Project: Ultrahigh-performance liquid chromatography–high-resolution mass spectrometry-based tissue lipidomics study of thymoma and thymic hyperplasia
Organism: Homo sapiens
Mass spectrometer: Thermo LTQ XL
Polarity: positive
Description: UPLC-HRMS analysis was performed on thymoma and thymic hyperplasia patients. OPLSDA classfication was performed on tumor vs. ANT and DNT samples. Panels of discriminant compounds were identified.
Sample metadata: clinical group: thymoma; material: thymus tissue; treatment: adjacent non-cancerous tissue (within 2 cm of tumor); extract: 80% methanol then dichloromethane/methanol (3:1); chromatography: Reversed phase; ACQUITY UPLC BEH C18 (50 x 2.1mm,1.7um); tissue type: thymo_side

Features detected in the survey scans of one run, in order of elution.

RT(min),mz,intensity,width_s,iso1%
0.75,315.300,1.2e4,6,-
0.75,716.505,9.7e3,5,-
0.75,240.180,8.6e3,6,-
0.75,286.237,8.4e3,10,-
0.75,139.049,7.9e3,14,-
0.75,288.252,7.2e3,8,-
0.75,319.273,7.2e3,6,-
0.75,356.314,5.6e3,5,-
0.75,387.393,5.4e3,5,-
0.75,279.231,5.4e3,5,-
0.75,297.289,4.5e3,4,-
0.76,359.326,5.5e4,5,16
0.76,314.341,2.0e4,6,-
0.76,118.104,1.5e4,15,-
0.76,270.243,1.3e4,7,-
0.76,442.256,1.3e4,4,-
0.76,328.356,1.3e4,5,-
0.76,376.319,1.2e4,5,-
0.76,269.248,1.0e4,4,-
0.76,104.108,6.3e3,8,-
0.76,708.485,5.6e3,6,-
0.76,366.298,4.7e3,7,-
0.78,576.407,3.5e4,5,30
0.78,620.433,2.1e4,5,-
0.78,286.273,1.2e4,6,-
0.78,295.226,1.1e4,7,-
0.78,664.460,1.1e4,6,-
0.78,444.174,8.2e3,6,-
0.78,518.319,7.8e3,6,-
0.78,332.330,7.4e3,4,-
0.78,443.672,7.2e3,7,-
0.78,138.054,7.1e3,12,-
0.78,186.148,5.6e3,23,-
0.78,414.319,5.5e3,5,-
0.78,190.794,3.4e3,6,-
0.80,205.085,2.2e4,5,-
0.80,317.114,1.8e4,4,-
0.80,301.140,1.8e4,5,-
0.80,318.239,1.6e4,6,-
0.80,416.266,1.6e4,6,-
